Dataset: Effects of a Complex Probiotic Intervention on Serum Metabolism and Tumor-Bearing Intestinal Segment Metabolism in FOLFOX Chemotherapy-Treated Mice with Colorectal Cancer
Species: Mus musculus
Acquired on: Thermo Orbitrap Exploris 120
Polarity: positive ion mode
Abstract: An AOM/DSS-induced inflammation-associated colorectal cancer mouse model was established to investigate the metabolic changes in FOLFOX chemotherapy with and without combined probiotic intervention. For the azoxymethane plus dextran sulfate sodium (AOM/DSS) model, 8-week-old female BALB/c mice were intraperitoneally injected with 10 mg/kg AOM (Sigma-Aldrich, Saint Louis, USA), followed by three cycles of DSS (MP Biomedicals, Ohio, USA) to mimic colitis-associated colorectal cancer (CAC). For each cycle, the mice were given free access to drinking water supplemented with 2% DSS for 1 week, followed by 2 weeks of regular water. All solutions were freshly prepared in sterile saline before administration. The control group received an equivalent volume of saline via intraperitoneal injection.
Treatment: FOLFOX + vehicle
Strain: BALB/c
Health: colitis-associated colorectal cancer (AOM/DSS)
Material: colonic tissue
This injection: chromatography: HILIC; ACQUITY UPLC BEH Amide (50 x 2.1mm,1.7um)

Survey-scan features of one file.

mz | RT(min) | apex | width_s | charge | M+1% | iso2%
238.045 | 3.64 | 7.2e5 | 3 | - | - | -
260.027 | 3.64 | 6.8e5 | 3 | - | - | -
233.113 | 3.64 | 6.5e5 | 3 | - | - | -
112.082 | 3.64 | 5.0e5 | 5 | - | - | -
172.133 | 3.64 | 4.2e5 | 4 | - | - | -
190.118 | 3.64 | 3.2e5 | 3 | - | - | -
360.201 | 3.64 | 3.2e5 | 4 | - | - | -
385.129 | 3.65 | 2.3e6 | 3 | 1 | 12 | -
442.277 | 3.65 | 9.6e5 | 5 | 1 | 25 | -
128.071 | 3.65 | 6.4e5 | 11 | - | - | -
174.149 | 3.65 | 5.1e5 | 3 | - | - | -
373.219 | 3.65 | 4.5e5 | 9 | - | - | -
157.083 | 3.65 | 3.4e5 | 13 | - | - | -
91.050 | 3.65 | 2.9e5 | 5 | - | - | -
122.081 | 3.65 | 2.5e5 | 7 | - | - | -
578.305 | 3.66 | 1.6e6 | 3 | - | - | -
107.967 | 3.66 | 6.9e5 | 16 | - | - | -
202.166 | 3.66 | 5.5e5 | 8 | - | - | -
184.979 | 3.66 | 5.4e5 | 3 | - | - | -
612.299 | 3.66 | 3.8e5 | 5 | - | - | -
329.218 | 3.67 | 2.4e6 | 9 | - | - | -
434.189 | 3.67 | 2.3e6 | 3 | 1 | 19 | -
132.102 | 3.67 | 2.2e6 | 6 | - | - | -
118.092 | 3.67 | 7.3e5 | 3 | - | - | -
184.133 | 3.67 | 5.0e5 | 4 | - | - | -
300.202 | 3.67 | 4.4e5 | 2 | - | - | -
351.200 | 3.67 | 3.3e5 | 5 | - | - | -
448.143 | 3.68 | 2.0e6 | 3 | - | - | -
434.127 | 3.68 | 1.4e6 | 3 | - | - | -
622.172 | 3.69 | 2.3e6 | 3 | - | - | -
362.095 | 3.69 | 2.2e6 | 3 | - | - | -
365.069 | 3.69 | 1.5e6 | 3 | - | - | -
446.159 | 3.69 | 9.0e5 | 3 | - | - | -
663.235 | 3.69 | 6.2e5 | 3 | - | - | -
86.098 | 3.69 | 4.5e5 | 3 | - | - | -
545.285 | 3.69 | 3.5e5 | 7 | - | - | -
189.179 | 3.69 | 3.0e5 | 33 | - | - | -
523.178 | 3.70 | 2.5e6 | 3 | - | - | -
262.103 | 3.70 | 2.2e6 | 3 | - | - | -
283.110 | 3.70 | 2.0e6 | 3 | - | - | -
522.203 | 3.70 | 1.5e6 | 3 | - | - | -
483.187 | 3.70 | 1.2e6 | 3 | - | - | -
124.998 | 3.70 | 1.0e6 | 3 | - | - | -
448.234 | 3.70 | 9.5e5 | 5 | - | - | -
557.341 | 3.70 | 8.8e5 | 3 | - | - | -
407.117 | 3.70 | 8.2e5 | 3 | - | - | -
86.096 | 3.70 | 7.7e5 | 4 | - | - | -
357.225 | 3.70 | 7.3e5 | 11 | - | - | -
432.222 | 3.70 | 6.6e5 | 3 | - | - | -
71.073 | 3.70 | 6.3e5 | 3 | - | - | -
98.986 | 3.70 | 5.7e5 | 3 | - | - | -
98.983 | 3.70 | 4.7e5 | 3 | - | - | -
240.100 | 3.70 | 4.6e5 | 3 | - | - | -
71.074 | 3.70 | 3.2e5 | 3 | - | - | -
176.092 | 3.71 | 2.5e6 | 3 | - | - | -
404.131 | 3.71 | 2.2e6 | 3 | - | - | -
384.065 | 3.71 | 1.7e6 | 4 | - | - | -
189.123 | 3.71 | 1.6e6 | 5 | - | - | -
386.120 | 3.71 | 1.5e6 | 3 | - | - | -
455.188 | 3.71 | 1.2e6 | 3 | - | - | -
220.066 | 3.71 | 9.4e5 | 3 | - | - | -
266.076 | 3.71 | 8.0e5 | 4 | - | - | -
344.073 | 3.71 | 4.0e5 | 3 | - | - | -
286.151 | 3.73 | 2.5e6 | 3 | - | - | -
264.040 | 3.73 | 1.9e6 | 3 | - | - | -
449.128 | 3.73 | 1.5e6 | 2 | - | - | -
517.130 | 3.73 | 1.2e6 | 2 | - | - | -
348.090 | 3.73 | 1.2e6 | 2 | - | - | -
220.019 | 3.73 | 7.3e5 | 3 | - | - | -
330.221 | 3.73 | 4.7e5 | 8 | - | - | -
244.094 | 3.73 | 4.5e5 | 3 | - | - | -
225.100 | 3.73 | 4.4e5 | 5 | - | - | -
409.245 | 3.73 | 3.0e5 | 7 | - | - | -
302.146 | 3.74 | 1.6e6 | 3 | - | - | -
225.207 | 3.74 | 1.2e6 | 31 | - | - | -
481.152 | 3.74 | 1.1e6 | 2 | - | - | -
587.351 | 3.74 | 5.0e5 | 3 | - | - | -
620.080 | 3.74 | 4.6e5 | 3 | - | - | -
436.240 | 3.74 | 4.1e5 | 3 | - | - | -
190.107 | 3.74 | 4.0e5 | 3 | - | - | -
347.228 | 3.74 | 3.9e5 | 4 | - | - | -
310.095 | 3.74 | 3.2e5 | 3 | - | - | -
490.263 | 3.74 | 2.6e5 | 3 | - | - | -
338.182 | 3.74 | 2.5e5 | 14 | - | - | -
453.101 | 3.75 | 2.8e6 | 3 | - | - | -
475.083 | 3.75 | 2.5e6 | 3 | - | - | -
107.065 | 3.75 | 2.1e6 | 3 | - | - | -
431.119 | 3.75 | 2.1e6 | 3 | - | - | -
429.062 | 3.75 | 2.1e6 | 3 | - | - | -
214.059 | 3.75 | 2.0e6 | 5 | - | - | -
195.003 | 3.75 | 2.0e6 | 3 | - | - | -
254.019 | 3.75 | 1.7e6 | 3 | - | - | -
318.166 | 3.75 | 1.6e6 | 3 | - | - | -
497.065 | 3.75 | 1.5e6 | 3 | - | - | -
198.052 | 3.75 | 1.4e6 | 3 | - | - | -
635.326 | 3.75 | 1.4e6 | 3 | - | - | -
270.119 | 3.75 | 1.0e6 | 7 | - | - | -
149.057 | 3.75 | 9.4e5 | 3 | - | - | -
276.001 | 3.75 | 8.3e5 | 3 | - | - | -
435.076 | 3.75 | 7.3e5 | 3 | - | - | -
